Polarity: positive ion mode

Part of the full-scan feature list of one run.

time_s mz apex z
489 785.583 5.4e3 -
489 812.609 4.4e3 -
489 265.250 4.3e3 -
489 834.597 4.1e3 -
489 380.209 4.0e3 1
489 349.183 4.0e3 -
489 605.544 3.2e3 -
489 339.185 3.1e3 -
489 794.591 2.9e3 -
489 481.267 2.7e3 -
489 199.187 9.3e3 -
489 414.265 4.3e3 -
489 604.427 3.1e3 -
489 742.570 2.4e3 -
489 191.125 2.0e3 -
489 651.567 8.1e3 1
489 702.559 7.6e3 -
489 550.425 2.8e3 -
490 735.569 2.1e3 -
490 280.098 5.2e3 -
490 230.138 4.1e3 -
490 670.420 2.7e3 -
490 677.569 2.6e3 -
490 312.160 2.1e3 -
490 622.437 2.3e3 -
490 151.095 2.3e3 -
491 247.167 5.9e3 1
491 578.413 3.0e3 -
491 133.063 2.7e3 -
491 848.530 2.2e3 -
491 136.020 6.2e3 -
491 727.564 4.9e3 -
491 445.333 4.9e3 -
491 719.629 4.3e3 1
491 399.250 3.7e3 -
491 245.096 3.3e3 -
491 382.320 2.7e3 -
491 605.553 2.7e3 -
491 355.285 2.3e3 -
491 126.067 2.1e3 -
491 203.128 2.0e3 -
491 220.026 5.5e3 -
491 365.139 2.6e3 -
491 648.454 2.2e3 -
492 756.541 4.4e3 -
492 226.952 3.4e3 -
492 100.511 2.4e3 -
492 317.205 2.0e3 -
492 229.142 9.8e3 -
492 239.149 2.6e3 -
492 550.417 2.5e3 1
492 597.338 2.1e3 -
492 311.312 6.1e3 -
492 248.055 3.8e3 -
492 561.417 2.6e3 1
493 421.232 3.8e3 -
493 515.357 3.4e3 -
493 133.066 2.8e3 -
493 461.292 2.5e3 -
493 494.562 1.0e4 1
493 604.436 3.5e3 -
493 152.117 2.9e3 -
494 230.141 4.1e3 -
494 496.371 2.2e3 -
494 327.198 3.6e3 -
494 133.074 3.1e3 -
494 850.559 2.3e3 -
494 218.148 4.2e3 -
495 450.289 9.6e3 -
495 283.175 2.7e3 -
495 353.144 2.3e3 -
495 126.073 2.1e3 -
495 384.307 5.0e3 -
495 284.910 2.3e3 -
495 258.133 2.1e3 -
496 568.566 4.4e3 1
496 365.135 2.9e3 -
496 516.385 7.3e3 -
496 734.573 4.0e3 -
496 640.581 3.5e3 1
496 243.941 3.0e3 -
496 228.267 2.1e3 -
496 145.952 2.1e3 -
496 414.269 3.2e3 -
496 235.043 3.0e3 -
496 622.444 2.2e3 -
497 788.618 7.2e3 -
497 610.572 5.7e3 1
497 811.597 4.6e3 -
497 226.948 3.6e3 -
497 151.093 3.1e3 -
497 850.547 2.1e3 -
497 329.211 2.1e3 -
497 312.323 2.1e3 -
497 359.239 8.2e3 -
497 236.070 7.1e3 -
497 460.270 4.3e3 -
497 734.566 4.2e3 -
497 604.436 3.3e3 1
497 768.567 2.6e3 -
497 173.079 2.3e3 -
497 176.116 3.8e3 -
497 553.313 2.0e3 -
498 336.326 5.0e3 -
498 517.393 2.9e3 -
498 283.172 2.6e3 -
498 312.151 2.6e3 -
498 231.135 2.2e3 -
498 648.466 2.2e3 -
498 833.586 2.1e3 -
498 705.588 3.1e3 -
498 459.278 2.3e3 -
499 787.605 4.2e3 -
499 407.330 3.7e3 -
499 239.149 2.9e3 -
499 534.389 2.7e3 -
499 357.137 8.2e3 -
499 218.151 4.0e3 -
500 362.904 2.4e3 -
500 227.127 2.1e3 -
500 426.218 3.2e3 -
500 353.143 2.6e3 -
500 191.125 2.5e3 -
500 343.282 2.2e3 -
500 670.425 2.0e3 -
500 149.082 6.6e3 -
500 220.026 6.4e3 -
500 152.117 3.5e3 -
500 429.336 3.3e3 -
501 191.129 2.9e3 -
501 701.401 2.3e3 -
501 473.367 3.4e3 -
501 604.434 3.2e3 -
501 247.167 6.9e3 1
501 226.952 4.2e3 -
501 811.591 3.9e3 -
501 176.119 3.2e3 -
501 382.312 2.8e3 -
501 368.426 2.2e3 -
501 192.116 2.0e3 -
502 243.941 3.5e3 -
502 312.091 7.5e3 1
502 230.141 4.2e3 -
502 215.089 2.9e3 -
502 341.301 3.2e3 -
502 171.148 2.9e3 -
502 756.540 2.8e3 1
502 785.591 2.6e3 -
502 604.445 2.6e3 -
503 371.102 9.4e3 -
503 355.070 9.2e3 1
503 649.123 6.6e3 -
503 445.117 4.3e3 1
503 372.099 3.2e3 -
503 223.063 2.7e3 -
503 373.100 2.4e3 -
503 605.432 2.0e3 -
503 248.059 5.8e3 -
503 190.107 4.4e3 -
503 651.120 3.3e3 1
503 812.611 2.1e3 -
503 429.088 2.1e3 -
504 203.128 2.0e3 -
504 220.023 6.0e3 1
504 426.217 3.5e3 -
504 245.096 4.1e3 -
504 139.096 3.3e3 -
504 272.159 2.4e3 -
505 236.073 6.1e3 -
505 508.581 3.5e3 1
505 195.156 2.8e3 -
505 560.411 3.5e3 -
505 421.234 3.0e3 -
505 216.125 2.2e3 -
505 126.066 2.0e3 -
506 820.612 4.0e3 1
506 710.509 3.6e3 -
506 556.455 2.0e3 -
506 191.125 2.8e3 -
506 227.124 2.0e3 -
506 220.026 6.4e3 -
506 832.585 2.4e3 -
507 776.582 6.5e3 1
507 362.907 2.3e3 -
507 175.096 3.9e3 -
507 607.387 3.6e3 1
507 167.096 2.1e3 -
507 737.522 5.3e3 1
507 239.149 2.8e3 -
507 358.142 2.2e3 -
508 150.102 7.9e3 -
508 737.512 6.1e3 1
508 151.092 2.6e3 -
508 216.122 2.1e3 -
508 559.384 2.0e3 -
508 292.114 3.3e3 -
508 567.377 2.0e3 -
508 215.093 3.3e3 -
508 272.149 2.1e3 -
509 693.489 1.0e4 1
